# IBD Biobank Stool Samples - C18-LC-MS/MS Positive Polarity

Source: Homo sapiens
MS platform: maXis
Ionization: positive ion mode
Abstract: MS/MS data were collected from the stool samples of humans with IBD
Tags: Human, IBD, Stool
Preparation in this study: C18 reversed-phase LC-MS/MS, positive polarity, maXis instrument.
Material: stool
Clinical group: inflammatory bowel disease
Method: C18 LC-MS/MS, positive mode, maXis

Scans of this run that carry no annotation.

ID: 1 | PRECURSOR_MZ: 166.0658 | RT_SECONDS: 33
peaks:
[91.0430,5]
[93.0588,3]
[102.0339,4]
[103.0414,100]
[104.0449,12]
[118.0497,4]
[119.0573,4]
[120.0661,100]
[121.0682,12]
$$$$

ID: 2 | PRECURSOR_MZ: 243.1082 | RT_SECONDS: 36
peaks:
[95.0534,8]
[96.0560,9]
[98.0118,13]
[98.1085,9]
[103.0445,13]
[110.0112,29]
[110.0591,28]
[112.0662,10]
[113.0948,46]
[115.0406,11]
[116.0535,8]
[120.0680,44]
[121.0718,7]
[124.0251,12]
[129.0911,11]
[138.0747,15]
[141.0858,100]
[141.1191,7]
[143.1000,11]
[150.0482,12]
[154.0098,11]
[155.0995,24]
[156.0566,21]
[156.0772,12]
[166.0678,60]
[168.0972,12]
[168.1256,8]
[175.0976,11]
[187.0862,7]
[194.1089,12]
[195.0939,9]
[196.1370,11]
[197.0818,11]
[212.0676,19]
[214.0869,7]
[218.0781,8]
$$$$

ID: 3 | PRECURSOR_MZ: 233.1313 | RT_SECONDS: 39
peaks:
[77.9574,9]
[93.0355,12]
[95.0530,14]
[103.0466,16]
[105.0622,11]
[110.0643,100]
[112.9551,10]
[113.0615,12]
[118.0718,9]
[120.0671,19]
[121.0350,8]
[124.1017,11]
[130.0594,8]
[130.9696,12]
[132.0909,25]
[138.8958,9]
[139.0716,9]
[142.1106,13]
[143.1106,10]
[149.0037,9]
[150.0756,9]
[156.0641,29]
[157.0661,12]
[164.0599,8]
[169.1251,11]
[170.9073,9]
[174.0818,10]
[185.0662,11]
[186.0889,9]
[187.1283,27]
[190.0721,11]
[197.0122,9]
[208.0118,8]
[216.0578,9]
[218.0961,8]
[221.0888,9]
$$$$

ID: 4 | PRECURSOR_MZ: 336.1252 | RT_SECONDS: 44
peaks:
[91.0449,12]
[110.0624,13]
[112.0774,13]
[119.0397,32]
[120.0694,11]
[122.0607,9]
[136.0632,63]
[137.0722,13]
[138.0513,10]
[141.0581,6]
[147.0343,9]
[155.0679,7]
[155.0997,7]
[159.0632,7]
[164.0710,8]
[166.0410,7]
[171.1017,6]
[173.0425,6]
[173.0764,100]
[173.1090,12]
[174.0801,12]
[179.0724,7]
[181.0750,8]
[195.0704,6]
[196.1009,9]
[197.0767,8]
[201.1104,8]
[207.0645,9]
[211.0596,6]
[212.0764,10]
[225.0798,25]
[226.0870,10]
[227.0976,10]
[255.0851,9]
[298.1337,8]
[315.1477,7]
$$$$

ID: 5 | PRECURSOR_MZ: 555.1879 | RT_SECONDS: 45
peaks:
[106.0381,26]
[115.0363,37]
[120.0695,100]
[134.0311,21]
[137.0603,28]
[145.0452,32]
[153.0572,19]
[159.0609,86]
[161.0770,33]
[162.0735,21]
[163.0544,92]
[171.0571,36]
[182.0440,20]
[189.0810,35]
[198.0643,23]
[202.0626,92]
[207.0913,60]
[216.0759,46]
[217.0744,87]
[220.0732,39]
[221.0795,20]
[235.0869,57]
[238.0587,22]
[272.1047,19]
[285.0919,27]
[292.1147,20]
[300.1012,29]
[303.1014,81]
[318.1162,38]
[321.1086,53]
[322.1093,24]
[331.1011,26]
[345.1060,21]
[372.1307,34]
[408.1366,38]
[555.1893,45]
$$$$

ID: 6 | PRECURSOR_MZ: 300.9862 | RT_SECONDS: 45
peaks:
[107.0498,8]
[108.0565,24]
[110.0603,4]
[114.0785,3]
[144.0532,3]
[156.0553,4]
[159.0618,3]
[168.0386,5]
[169.0471,7]
[170.0579,4]
[180.0165,4]
[185.0629,53]
[186.0711,100]
[187.0788,13]
[188.0876,3]
[197.1490,4]
[204.0103,16]
[219.0213,9]
[221.0372,59]
[222.0409,7]
[223.0343,16]
[224.0365,4]
$$$$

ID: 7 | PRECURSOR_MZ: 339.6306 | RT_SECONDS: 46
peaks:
[77.0320,16]
[95.0531,17]
[110.0610,22]
[112.0803,22]
[115.0730,26]
[116.0223,17]
[119.0369,52]
[120.0669,30]
[129.0892,24]
[130.0469,22]
[136.0601,100]
[137.0655,20]
[140.0614,16]
[141.0514,28]
[141.0873,26]
[159.0644,16]
[166.0464,24]
[167.0715,22]
[172.0559,19]
[173.0748,61]
[174.0785,20]
[179.0862,32]
[195.0591,16]
[197.0846,17]
[203.1005,22]
[211.1052,19]
[212.0770,21]
[213.0640,26]
[221.0379,22]
[221.0889,17]
[226.0795,23]
[229.1203,22]
[233.1034,18]
[255.0821,64]
[275.1208,19]
[292.1337,28]
$$$$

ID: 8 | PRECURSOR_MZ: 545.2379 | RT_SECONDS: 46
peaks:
[128.0911,9]
[129.0902,9]
[132.0929,7]
[143.1063,7]
[147.0584,8]
[169.0785,11]
[173.1110,75]
[174.1129,15]
[175.0573,9]
[184.0545,8]
[185.0694,8]
[186.1015,8]
[187.0858,8]
[198.0693,9]
[201.1031,93]
[202.1076,8]
[203.0835,100]
[204.0837,17]
[215.1181,10]
[221.0389,12]
[223.0343,7]
[227.1308,7]
[229.1212,7]
[231.0757,21]
[242.1342,7]
[254.1262,9]
[258.0907,7]
[266.1194,7]
[272.1328,69]
[273.1297,17]
[274.1118,16]
[297.1515,7]
[315.1661,14]
[343.1679,11]
[345.1327,7]
[440.2050,7]
$$$$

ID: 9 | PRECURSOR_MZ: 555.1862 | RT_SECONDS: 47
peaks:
[103.0427,21]
[106.0406,36]
[115.0364,16]
[120.0679,100]
[121.0696,34]
[159.0598,82]
[161.0753,13]
[162.0769,21]
[163.0545,47]
[166.0669,13]
[171.0564,27]
[182.0668,13]
[189.0828,19]
[198.0654,20]
[202.0619,73]
[207.0922,45]
[210.0686,13]
[216.0785,29]
[217.0770,48]
[218.0835,17]
[220.0690,33]
[222.0418,13]
[228.0778,32]
[235.0823,27]
[259.0782,20]
[267.0854,13]
[272.1081,27]
[275.1046,13]
[300.1023,21]
[303.1017,44]
[304.1054,16]
[318.1157,43]
[321.1091,45]
[357.1169,17]
[390.1201,28]
[408.1335,19]
$$$$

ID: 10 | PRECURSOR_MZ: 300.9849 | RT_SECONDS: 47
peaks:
[107.0494,15]
[108.0572,31]
[109.0618,3]
[129.0889,7]
[130.0727,3]
[141.0923,6]
[146.0540,3]
[157.1175,3]
[159.0612,5]
[169.0470,9]
[170.0530,5]
[171.0570,5]
[184.0509,6]
[185.0630,58]
[186.0706,100]
[187.0746,10]
[188.0927,3]
[197.1406,3]
[204.0091,20]
[206.0089,6]
[219.0215,9]
[221.0356,62]
[222.0403,7]
[223.0332,20]
$$$$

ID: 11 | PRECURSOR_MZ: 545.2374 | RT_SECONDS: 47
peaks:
[116.0564,5]
[129.0887,6]
[155.0981,5]
[167.0626,5]
[169.0795,5]
[173.0737,13]
[173.1116,66]
[174.1169,7]
[189.0621,5]
[198.0702,6]
[201.1025,77]
[202.1026,14]
[203.0824,100]
[204.0858,17]
[205.0884,5]
[212.0694,6]
[213.1503,5]
[221.0350,8]
[223.0334,5]
[226.0974,5]
[227.1230,5]
[231.0745,5]
[232.1063,6]
[241.1102,5]
[247.1070,5]
[272.1326,45]
[273.1368,14]
[274.1133,13]
[275.1158,8]
[287.1418,6]
[298.1146,5]
[313.1624,5]
[343.1656,15]
[344.1544,5]
[360.1008,5]
[369.1853,5]
$$$$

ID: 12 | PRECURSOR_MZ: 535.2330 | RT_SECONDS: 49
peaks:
[120.0686,15]
[122.0744,13]
[129.0912,23]
[130.0686,10]
[136.0599,12]
[141.0466,10]
[147.0968,40]
[157.0793,10]
[173.1045,11]
[177.0857,57]
[185.0347,13]
[185.0753,19]
[186.0671,10]
[187.1275,11]
[188.0474,10]
[189.0682,12]
[198.0691,10]
[201.1034,22]
[205.0778,56]
[216.0703,12]
[217.0631,12]
[226.1349,43]
[229.1248,18]
[231.1471,12]
[235.0874,14]
[244.1395,100]
[245.1441,21]
[274.0764,13]
[292.0887,16]
[301.1483,11]
[313.1087,11]
[331.1638,34]
[332.1576,17]
[369.1269,11]
[517.2160,11]
[535.2309,91]
$$$$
